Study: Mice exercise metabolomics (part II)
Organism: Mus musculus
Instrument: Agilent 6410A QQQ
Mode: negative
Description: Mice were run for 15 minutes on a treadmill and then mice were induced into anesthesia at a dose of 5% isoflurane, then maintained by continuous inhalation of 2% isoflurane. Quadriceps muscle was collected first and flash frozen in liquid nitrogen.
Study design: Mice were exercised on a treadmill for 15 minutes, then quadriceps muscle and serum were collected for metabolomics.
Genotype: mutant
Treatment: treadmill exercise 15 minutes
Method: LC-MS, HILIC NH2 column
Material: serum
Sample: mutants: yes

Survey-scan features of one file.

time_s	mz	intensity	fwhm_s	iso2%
1848	233.929	1.6e3	7	-
1848	287.915	1.2e3	25	-
1849	724.492	8.9e2	20	-
1850	272.889	1.4e3	12	-
1850	271.091	8.9e2	26	-
1851	265.151	1.6e3	55	-
1852	230.989	9.0e2	62	-
1852	330.978	8.8e2	25	-
1854	724.484	8.2e2	7	-
1855	364.892	1.1e3	44	-
1855	366.888	7.8e2	23	-
1856	339.038	1.5e3	47	-
1856	272.887	1.2e3	30	-
1857	263.058	1.6e3	76	-
1857	196.908	1.0e3	32	-
1858	330.921	1.6e3	148	-
1858	256.240	1.4e3	26	-
1858	234.005	8.5e2	20	-
1859	180.992	8.3e2	12	-
1860	241.220	9.9e2	77	-
1860	494.970	7.8e2	26	-
1861	417.076	1.5e3	85	-
1862	248.046	1.7e3	37	-
1863	136.944	1.1e3	11	-
1864	130.994	8.6e2	16	-
1866	327.021	8.5e2	45	-
1869	208.073	1.8e3	14	-
1869	199.808	1.1e3	36	-
1869	136.895	7.9e2	28	-
1870	209.068	1.1e3	6	-
1870	341.036	8.0e2	13	-
1871	271.089	9.2e2	24	-
1871	135.974	8.3e2	7	-
1872	157.126	2.6e3	29	-
1874	177.044	1.4e3	150	-
1876	233.927	1.9e3	29	-
1876	199.173	1.0e3	31	-
1876	174.959	8.0e2	15	-
1878	288.912	3.1e3	33	-
1879	257.927	1.0e3	51	-
1880	263.062	1.3e3	6	-
1881	744.954	9.6e2	65	-
1882	234.927	1.5e3	14	-
1883	285.104	3.2e3	81	-
1883	209.937	1.3e3	23	-
1883	130.995	9.0e2	21	-
1884	235.185	1.2e3	21	-
1884	121.033	8.7e2	54	-
1885	197.811	2.1e3	116	-
1886	208.073	1.9e3	9	-
1889	283.268	3.0e3	33	-
1889	143.111	1.8e3	14	-
1889	272.887	1.4e3	15	-
1890	154.951	3.1e3	30	-
1890	173.961	7.8e2	30	-
1892	261.060	3.1e3	12	-
1893	195.814	1.6e3	64	-
1894	171.142	1.6e3	31	-
1895	274.055	1.4e3	94	-
1895	256.241	1.3e3	40	-
1895	345.092	1.2e3	49	-
1895	209.071	1.1e3	32	-
1896	129.095	9.2e2	42	-
1897	339.036	1.5e3	46	-
1897	250.047	7.8e2	13	-
1898	194.906	2.4e3	7	-
1899	235.181	1.3e3	18	-
1899	230.986	9.4e2	6	-
1900	195.042	8.6e2	9	-
1901	341.035	8.2e2	24	-
1903	694.957	8.6e2	175	-
1904	288.913	2.9e3	6	-
1904	234.927	1.3e3	11	-
1904	329.095	9.0e2	13	-
1905	280.987	9.0e2	12	-
1905	330.977	8.9e2	5	-
1905	326.031	7.9e2	23	-
1907	194.910	1.9e3	9	-
1910	208.074	1.9e3	110	-
1910	265.149	1.2e3	27	-
1910	272.888	1.0e3	17	-
1910	209.070	1.0e3	16	-
1911	1040.038	1.1e3	238	-
1911	129.093	9.4e2	13	-
1913	234.924	1.8e3	11	-
1915	196.905	9.0e2	3	-
1918	314.908	9.8e2	136	-
1918	330.977	8.6e2	33	-
1920	248.045	1.7e3	26	-
1921	288.912	2.9e3	51	-
1921	274.053	1.5e3	33	-
1921	59.016	1.1e3	112	-
1921	173.961	8.6e2	28	-
1922	197.811	2.1e3	49	-
1922	312.911	2.0e3	50	-
1922	195.814	1.6e3	32	-
1922	199.807	1.2e3	28	-
1922	174.957	9.6e2	64	-
1923	130.994	9.2e2	47	-
1923	314.911	8.6e2	7	-
